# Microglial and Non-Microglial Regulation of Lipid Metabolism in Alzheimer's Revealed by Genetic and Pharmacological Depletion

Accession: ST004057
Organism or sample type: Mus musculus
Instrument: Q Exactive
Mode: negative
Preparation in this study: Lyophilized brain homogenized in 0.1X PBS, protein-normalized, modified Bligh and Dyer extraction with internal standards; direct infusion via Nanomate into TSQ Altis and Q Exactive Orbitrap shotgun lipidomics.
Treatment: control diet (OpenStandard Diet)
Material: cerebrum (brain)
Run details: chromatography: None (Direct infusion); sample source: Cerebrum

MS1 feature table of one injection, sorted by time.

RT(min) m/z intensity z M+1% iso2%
2.71 568.450 3.0e4 - - -
2.71 738.958 2.9e4 - - -
2.71 788.941 2.8e4 - - -
2.71 792.437 2.8e4 - - -
2.71 765.565 2.7e4 - - -
2.71 862.651 2.7e4 - - -
2.71 861.546 2.7e4 - - -
2.71 724.985 2.6e4 2 82 -
2.71 721.500 2.6e4 - - -
2.71 802.956 2.6e4 - - -
2.71 730.545 2.6e4 - - -
2.71 796.985 2.5e4 - - -
2.71 902.951 2.3e4 - - -
2.71 702.962 2.3e4 - - -
2.71 593.234 2.3e4 - - -
2.71 860.635 2.2e4 - - -
2.71 896.979 2.2e4 - - -
2.71 701.439 2.2e4 2 118 -
2.71 866.923 2.1e4 - - -
2.71 822.944 2.1e4 - - -
2.71 592.450 2.1e4 - - -
2.71 585.362 2.1e4 - - -
2.71 878.929 2.0e4 - - -
2.71 723.261 2.0e4 - - -
2.72 900.923 4.9e4 - - -
2.72 600.944 4.6e4 - - -
2.72 645.910 3.9e4 - - -
2.72 695.907 3.6e4 - - -
2.72 668.444 3.3e4 - - -
2.72 618.446 3.1e4 - - -
2.73 865.499 5.9e4 1 51 -
2.73 575.954 5.6e4 - - -
2.73 740.940 5.1e4 - - -
2.73 861.891 5.1e4 - - -
2.73 802.557 4.9e4 1 59 -
2.73 737.491 4.6e4 2 89 -
2.73 800.541 4.5e4 - - -
2.73 907.924 4.5e4 - - -
2.73 728.557 4.4e4 - - -
2.73 806.543 4.4e4 - - -
2.73 961.884 4.4e4 - - -
2.73 734.938 4.3e4 - - -
2.73 822.576 4.3e4 - - -
2.73 880.941 4.2e4 - - -
2.73 609.452 4.0e4 - - -
2.73 722.511 3.9e4 - - -
2.73 758.531 3.8e4 1 70 -
2.73 950.921 3.8e4 - - -
2.73 669.456 3.8e4 - - -
2.73 720.516 3.7e4 - - -
2.73 940.924 3.7e4 - - -
2.73 892.530 3.6e4 - - -
2.73 971.940 3.5e4 - - -
2.73 700.525 3.5e4 - - -
2.73 836.575 3.5e4 - - -
2.73 551.188 3.5e4 - - -
2.73 944.884 3.4e4 - - -
2.73 785.550 3.4e4 - - -
2.73 844.640 3.3e4 - - -
2.73 834.618 3.3e4 - - -
2.73 860.590 3.1e4 - - -
2.73 902.931 3.1e4 - - -
2.73 660.551 3.0e4 - - -
2.73 821.543 3.0e4 - - -
2.73 728.008 2.9e4 - - -
2.73 754.572 2.9e4 - - -
2.73 918.945 2.8e4 - - -
2.73 983.810 2.7e4 - - -
2.73 846.526 2.7e4 - - -
2.73 831.535 2.7e4 - - -
2.73 706.938 2.6e4 - - -
2.73 730.952 2.6e4 - - -
2.73 822.525 2.6e4 - - -
2.73 798.534 2.6e4 - - -
2.73 772.984 2.5e4 2 144 -
2.73 661.544 2.2e4 - - -
2.73 726.959 2.0e4 - - -
2.73 841.499 1.9e4 - - -
2.74 883.923 5.1e4 - - -
2.74 983.916 4.1e4 - - -
2.74 751.000 4.0e4 - - -
2.74 744.951 3.9e4 - - -
2.74 659.449 3.5e4 - - -
2.74 578.912 3.3e4 - - -
2.74 894.942 3.1e4 - - -
2.74 843.934 2.6e4 - - -
2.74 747.476 2.6e4 - - -
2.74 623.295 2.4e4 - - -
2.74 948.858 2.3e4 - - -
2.74 886.938 2.1e4 - - -
2.74 646.953 2.1e4 - - -
2.74 765.524 2.0e4 - - -
2.76 840.528 2.9e4 - - -
2.76 844.560 2.9e4 - - -
2.76 727.443 2.7e4 - - -
2.76 978.885 2.0e4 - - -
2.76 877.937 1.5e4 - - -
2.76 937.938 3.6e4 - - -
2.76 812.541 2.8e4 - - -
2.78 791.935 5.5e4 - - -
2.78 943.926 1.8e4 - - -
2.78 790.956 1.7e4 - - -
2.78 960.886 1.5e4 - - -
2.78 837.944 1.4e4 - - -
2.79 775.436 1.4e4 - - -
2.80 651.442 1.4e4 - - -
2.81 773.491 2.0e4 - - -
2.81 724.984 1.7e4 - - -
2.81 624.971 1.5e4 - - -
2.81 576.970 1.4e4 - - -
2.82 982.841 1.3e4 - - -
2.85 792.436 2.2e4 - - -
2.85 887.608 2.0e4 - - -
2.85 810.897 1.4e4 - - -
2.86 768.528 5.8e4 - - -
2.86 674.944 3.9e4 - - -
2.86 778.899 3.9e4 - - -
2.86 902.931 3.7e4 - - -
2.86 910.550 3.6e4 - - -
2.86 559.455 3.6e4 - - -
2.86 643.947 3.5e4 - - -
2.86 745.903 3.1e4 - - -
2.86 763.508 2.9e4 - - -
2.86 692.445 2.8e4 - - -
2.86 719.397 2.5e4 - - -
2.86 806.930 2.5e4 - - -
2.86 642.448 2.4e4 - - -
2.86 718.441 2.4e4 - - -
2.86 736.949 2.1e4 - - -
2.86 753.954 2.1e4 - - -
2.86 860.636 2.0e4 - - -
2.86 683.936 1.9e4 - - -
2.86 572.959 1.7e4 - - -
2.86 831.535 1.7e4 - - -
2.86 772.985 1.7e4 - - -
2.86 672.952 1.6e4 - - -
2.86 725.440 1.6e4 - - -
2.86 617.354 1.5e4 - - -
2.86 600.255 1.4e4 - - -
2.87 749.529 1.8e4 - - -
2.87 557.333 1.4e4 - - -
2.90 862.606 4.2e4 - - -
2.90 749.492 3.6e4 - - -
2.90 748.483 2.8e4 - - -
2.90 825.434 2.3e4 - - -
2.90 787.565 2.2e4 - - -
2.90 760.985 2.1e4 - - -
2.90 778.573 2.0e4 - - -
2.90 724.483 2.0e4 2 97 -
2.90 727.001 1.9e4 - - -
2.90 747.978 1.8e4 - - -
2.90 668.961 1.8e4 - - -
2.90 685.444 1.6e4 - - -
2.90 842.948 1.5e4 - - -
2.90 594.915 1.4e4 - - -
2.91 993.421 5.8e4 - - -
2.91 806.495 4.7e4 1 40 -
2.91 593.951 4.4e4 - - -
2.91 761.993 4.0e4 - - -
2.91 910.429 3.7e4 - - -
2.91 734.939 3.7e4 - - -
2.91 806.528 3.3e4 - - -
2.91 774.526 3.3e4 - - -
2.91 798.535 2.6e4 - - -
2.91 701.439 2.6e4 - - -
2.91 862.651 2.5e4 - - -
2.91 751.436 2.4e4 - - -
2.91 736.438 2.4e4 - - -
2.91 822.926 2.3e4 - - -
2.91 567.444 2.2e4 - - -
2.91 651.442 2.2e4 - - -
2.91 795.900 2.1e4 - - -
2.91 967.921 2.1e4 - - -
2.91 688.948 1.9e4 - - -
2.91 940.827 1.9e4 - - -
2.91 815.561 1.9e4 - - -
2.91 576.970 1.6e4 - - -
2.91 927.889 1.5e4 - - -
2.91 794.566 1.3e4 3 226 -
2.92 866.923 2.3e4 - - -
2.93 777.440 1.8e4 - - -
2.93 818.434 1.5e4 - - -
2.93 824.958 1.0e4 - - -
2.94 958.422 1.5e4 - - -
2.94 672.952 1.3e4 - - -
2.95 777.902 2.0e4 - - -
2.95 654.945 1.9e4 - - -
2.95 681.958 1.8e4 - - -
3.00 774.935 5.2e4 - - -
3.00 692.444 3.8e4 - - -
3.00 978.886 2.5e4 - - -
3.00 983.810 1.8e4 - - -
3.00 683.936 1.7e4 - - -
3.00 770.526 1.7e4 - - -
3.00 654.962 1.6e4 - - -
3.01 787.565 1.4e4 - - -
3.03 833.927 4.0e4 - - -
3.03 907.635 3.6e4 - - -
3.03 834.559 2.3e4 - - -
3.03 838.937 1.9e4 - - -
3.03 844.560 1.6e4 - - -
3.03 653.961 1.6e4 - - -
3.03 774.961 1.6e4 - - -
3.03 729.404 1.4e4 - - -
3.03 711.365 1.4e4 - - -
3.03 854.932 1.4e4 - - -
3.04 659.449 3.2e4 - - -
3.04 702.962 1.8e4 - - -
3.04 660.551 1.6e4 - - -
3.04 706.938 1.6e4 - - -
3.04 827.899 1.6e4 - - -
3.04 927.888 1.3e4 - - -
3.04 674.968 1.1e4 - - -
3.04 773.491 2.3e4 - - -
3.04 677.908 1.3e4 - - -
3.07 950.920 5.2e4 - - -
3.07 811.896 5.1e4 - - -
3.07 883.924 4.9e4 - - -
3.07 878.893 4.9e4 - - -
3.07 748.523 4.9e4 - - -
3.07 678.906 4.9e4 - - -
3.07 749.994 4.3e4 - - -
3.07 880.942 4.2e4 - - -
3.07 994.881 4.1e4 - - -
3.07 836.576 3.9e4 - - -
3.07 860.590 3.8e4 - - -
3.07 711.902 3.8e4 - - -
3.07 911.888 3.8e4 - - -
3.07 736.484 3.8e4 2 93 -
3.07 629.373 3.8e4 - - -
3.07 971.941 3.7e4 - - -
3.07 887.608 3.6e4 - - -
3.07 668.444 3.5e4 - - -
3.07 783.930 3.5e4 - - -
3.07 757.935 3.4e4 - - -
3.07 807.931 3.4e4 - - -
3.07 670.957 3.4e4 - - -
3.07 618.447 3.3e4 - - -
3.07 622.956 3.2e4 - - -
3.07 693.944 3.2e4 - - -
3.07 917.925 3.1e4 - - -
3.07 861.547 2.9e4 - - -
3.07 844.891 2.9e4 - - -
3.07 760.985 2.9e4 - - -
3.07 842.589 2.8e4 - - -
3.07 661.544 2.6e4 - - -
3.07 977.882 2.5e4 - - -
3.07 739.507 2.5e4 - - -
3.07 807.499 2.4e4 - - -
3.07 846.527 2.3e4 - - -
3.07 587.305 2.3e4 - - -
3.07 692.957 2.2e4 - - -
3.07 862.977 2.2e4 - - -
3.07 768.437 2.1e4 - - -
3.07 975.781 2.1e4 - - -
3.07 803.561 1.9e4 - - -
3.07 910.890 1.9e4 - - -
3.09 651.947 2.7e4 - - -
3.09 674.948 2.5e4 - - -
3.09 592.451 2.4e4 - - -
3.09 822.943 1.9e4 - - -
3.10 860.894 2.2e4 - - -
3.11 651.443 1.8e4 - - -
3.11 954.923 1.5e4 - - -
3.11 653.961 1.5e4 - - -
3.13 978.885 2.2e4 - - -
3.13 779.401 1.6e4 - - -
3.14 796.985 2.1e4 - - -
3.14 673.392 1.4e4 - - -
3.14 654.945 1.3e4 - - -
3.17 988.841 5.8e4 - - -
3.17 942.419 5.2e4 - - -
3.17 595.913 4.8e4 - - -
3.17 749.491 4.7e4 2 102 -
3.17 892.423 4.6e4 - - -
3.17 900.923 4.2e4 - - -
3.17 975.419 4.0e4 - - -
3.17 551.954 3.6e4 - - -
3.17 860.433 3.3e4 - - -
3.17 704.958 3.2e4 - - -
3.17 735.476 3.1e4 2 80 -
3.17 928.889 2.8e4 - - -
3.17 872.838 2.3e4 - - -
3.17 846.526 2.3e4 - - -
3.17 832.605 2.1e4 - - -
3.17 701.943 1.9e4 - - -
3.17 756.380 5.7e4 - - -
3.17 752.847 4.8e4 - - -
3.17 809.550 4.8e4 - - -
3.17 575.466 4.6e4 - - -
3.17 744.951 4.5e4 - - -
3.17 656.941 4.4e4 - - -
3.17 842.428 4.3e4 - - -
3.17 859.521 4.2e4 - - -
3.17 902.931 4.2e4 - - -
3.17 844.945 4.0e4 - - -
3.17 919.835 3.9e4 - - -
3.17 828.896 3.8e4 - - -
3.17 933.920 3.7e4 - - -
3.17 733.933 3.7e4 - - -
3.17 942.805 3.6e4 - - -
3.17 581.432 3.5e4 - - -
3.17 751.545 3.5e4 - - -
3.17 802.956 3.5e4 - - -
3.17 875.428 3.5e4 - - -
3.17 906.924 3.5e4 - - -
3.17 910.550 3.5e4 - - -
3.17 722.451 3.4e4 - - -
3.17 894.942 3.4e4 - - -
3.17 764.521 3.3e4 - - -
3.17 867.929 3.3e4 - - -
3.17 577.261 3.3e4 - - -
3.17 726.499 3.3e4 - - -
3.17 886.938 3.1e4 - - -
3.17 742.442 3.1e4 - - -
3.17 896.979 3.1e4 - - -
3.17 702.962 3.0e4 - - -
3.17 776.558 3.0e4 - - -
3.17 688.947 3.0e4 - - -
3.17 738.958 3.0e4 - - -
3.17 842.588 2.7e4 - - -
3.17 600.255 2.7e4 - - -
3.17 857.466 2.7e4 - - -
3.17 876.620 2.6e4 - - -
3.17 739.379 2.5e4 - - -
3.17 770.526 2.3e4 - - -
3.17 854.949 2.2e4 - - -
3.17 661.905 2.1e4 - - -
3.17 943.927 2.1e4 - - -
3.17 620.960 1.8e4 - - -
3.17 807.533 1.8e4 - - -
3.17 752.959 1.7e4 - - -
3.18 773.491 2.3e4 - - -
3.21 772.985 2.5e4 - - -
3.22 862.605 5.9e4 - - -
3.22 592.404 5.7e4 - - -
3.22 575.955 5.6e4 - - -
3.22 806.544 5.5e4 - - -
3.22 759.433 5.4e4 - - -
3.22 861.892 5.2e4 - - -
3.22 600.510 5.1e4 1 47 -
3.22 786.563 5.0e4 1 49 -
3.22 886.604 5.0e4 - - -
3.22 808.511 4.9e4 1 73 -
3.22 904.946 4.8e4 - - -
3.22 962.970 4.7e4 - - -
3.22 822.576 4.5e4 - - -
3.22 773.530 4.5e4 - - -
3.22 996.971 4.4e4 - - -
3.22 630.958 4.4e4 - - -
3.22 857.929 4.3e4 - - -
3.22 852.573 4.3e4 - - -
3.22 812.578 4.2e4 - - -
3.22 806.495 4.2e4 - - -
3.22 840.932 4.1e4 - - -
3.22 658.380 4.1e4 - - -
3.22 573.328 3.9e4 - - -
3.22 758.531 3.8e4 - - -
3.22 814.558 3.8e4 - - -
3.22 892.531 3.7e4 - - -
3.22 607.456 3.6e4 - - -
3.22 601.950 3.6e4 - - -
3.22 583.331 3.5e4 - - -
3.22 681.471 3.2e4 - - -
3.22 784.936 3.1e4 - - -
3.22 659.448 3.1e4 - - -
3.22 603.321 3.0e4 - - -
3.22 700.525 3.0e4 - - -
3.22 722.512 2.9e4 - - -
3.22 608.283 2.9e4 - - -
3.22 734.939 2.9e4 - - -
3.22 719.397 2.9e4 - - -
3.22 840.528 2.8e4 - - -
3.22 593.234 2.7e4 - - -
3.22 721.500 2.7e4 - - -
3.22 754.573 2.5e4 - - -
3.22 888.934 2.5e4 - - -
3.22 844.560 2.5e4 - - -
3.22 650.401 2.5e4 - - -
3.22 983.810 2.4e4 - - -
3.22 557.332 2.3e4 - - -
3.22 722.949 2.3e4 - - -
3.22 831.535 2.1e4 - - -
3.22 777.561 1.8e4 - - -
3.23 700.937 5.8e4 - - -
3.23 941.802 5.8e4 - - -
3.23 804.952 5.8e4 - - -
3.23 594.961 5.6e4 - - -
3.23 677.447 5.3e4 - - -
3.23 737.491 5.0e4 2 91 -
3.23 597.427 4.7e4 - - -
3.23 800.542 4.7e4 - - -
3.23 620.416 4.6e4 - - -
3.23 744.552 4.6e4 - - -
3.23 772.526 4.5e4 - - -
3.23 802.557 4.5e4 1 46 -
3.23 724.483 4.5e4 2 65 -
3.23 768.954 4.5e4 - - -
3.23 601.321 4.4e4 - - -
3.23 609.452 4.4e4 - - -
